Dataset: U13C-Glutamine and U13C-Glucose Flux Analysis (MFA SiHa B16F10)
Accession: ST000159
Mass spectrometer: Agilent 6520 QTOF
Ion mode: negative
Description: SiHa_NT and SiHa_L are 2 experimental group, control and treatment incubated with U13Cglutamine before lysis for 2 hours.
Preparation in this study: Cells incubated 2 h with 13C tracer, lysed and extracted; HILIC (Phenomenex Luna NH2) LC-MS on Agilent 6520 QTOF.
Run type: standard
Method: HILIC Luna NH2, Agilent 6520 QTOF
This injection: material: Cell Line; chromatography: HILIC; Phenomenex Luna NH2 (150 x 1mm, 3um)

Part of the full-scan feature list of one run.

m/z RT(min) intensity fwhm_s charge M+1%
594.776 15.73 8.9e2 42 - -
354.856 15.73 7.7e2 36 - -
264.007 15.75 1.8e3 39 - -
490.799 15.75 8.5e2 20 - -
457.832 15.75 7.9e2 24 - -
325.166 15.77 1.6e3 18 - -
535.807 15.77 1.3e3 32 - -
217.100 15.78 8.5e2 27 - -
415.872 15.78 8.4e2 14 - -
340.981 15.78 8.1e2 17 - -
272.882 15.80 1.6e3 13 - -
265.004 15.80 1.4e3 45 - -
439.115 15.80 1.1e3 19 - -
518.846 15.80 9.0e2 7 1 50
311.095 15.80 8.2e2 6 - -
514.947 15.82 1.8e3 41 - -
274.880 15.82 1.7e3 82 - -
476.840 15.82 1.7e3 31 - -
293.891 15.82 1.7e3 61 - -
473.846 15.82 1.5e3 33 - -
196.905 15.82 1.3e3 83 - -
552.818 15.82 1.0e3 29 - -
405.165 15.82 9.9e2 11 - -
261.127 15.82 9.4e2 15 - -
398.864 15.83 1.7e3 41 - -
311.903 15.83 1.4e3 16 - -
177.038 15.83 1.1e3 13 - -
285.096 15.83 1.1e3 26 - -
438.968 15.83 9.4e2 42 - -
340.987 15.83 8.6e2 8 - -
208.071 15.85 1.1e3 27 - -
536.808 15.85 1.0e3 38 - -
253.020 15.85 9.0e2 41 - -
271.099 15.87 1.2e3 25 - -
134.971 15.87 8.9e2 53 - -
187.097 15.88 1.3e3 21 - -
173.076 15.88 1.2e3 68 - -
430.835 15.88 1.1e3 54 - -
405.157 15.88 1.1e3 8 - -
304.169 15.88 8.2e2 39 - -
168.990 15.90 1.8e3 11 - -
235.181 15.90 7.7e2 12 - -
463.278 15.92 1.0e3 40 - -
196.902 15.92 1.0e3 6 - -
235.110 15.92 9.4e2 50 - -
518.853 15.92 7.9e2 7 - -
448.270 15.93 1.0e3 79 - -
259.922 15.95 7.3e2 8 - -
195.036 15.97 9.2e2 8 - -
462.934 15.98 1.5e3 12 - -
476.315 15.98 8.8e2 7 - -
261.126 15.98 8.6e2 27 - -
238.986 16.00 1.1e3 9 - -
233.048 16.00 1.0e3 31 - -
316.962 16.00 8.8e2 9 - -
462.278 16.00 7.2e2 21 - -
729.153 16.02 8.0e2 32 - -
235.178 16.02 8.0e2 10 - -
390.254 16.03 1.0e3 12 1 42
475.304 16.05 1.6e3 68 - -
489.291 16.05 8.7e2 15 - -
138.993 16.07 1.5e3 12 - -
73.030 16.07 1.1e3 15 - -
696.134 16.08 1.1e3 29 - -
392.578 16.13 9.3e2 9 - -
316.965 16.17 1.2e3 19 - -
238.989 16.17 1.1e3 17 - -
255.089 16.18 1.5e3 23 - -
135.018 16.18 1.2e3 15 - -
193.056 16.18 1.1e3 65 - -
235.182 16.18 9.2e2 28 - -
430.249 16.18 7.5e2 40 - -
318.149 16.20 1.2e3 28 - -
434.293 16.20 1.0e3 17 - -
581.365 16.20 8.9e2 41 - -
528.054 16.22 1.6e3 17 - -
461.289 16.22 1.4e3 75 - -
698.122 16.22 1.0e3 16 - -
585.073 16.22 1.0e3 25 - -
152.929 16.22 1.0e3 31 - -
208.070 16.22 9.5e2 106 - -
255.233 16.23 1.4e3 123 - -
404.232 16.23 1.0e3 40 - -
211.080 16.23 7.9e2 14 - -
98.952 16.23 7.4e2 37 - -
271.095 16.25 1.5e3 19 - -
405.161 16.25 9.6e2 11 - -
176.980 16.25 7.6e2 33 - -
134.044 16.27 1.3e3 16 - -
529.062 16.27 1.2e3 20 - -
390.249 16.27 1.0e3 8 - -
338.894 16.27 8.9e2 9 - -
315.966 16.28 1.6e3 22 - -
141.016 16.28 9.2e2 20 - -
171.138 16.28 7.9e2 85 - -
285.096 16.30 1.1e3 13 - -
455.099 16.30 9.6e2 21 - -
171.066 16.32 8.5e2 7 - -
464.943 16.32 7.7e2 7 - -
1041.045 16.32 7.3e2 51 - -
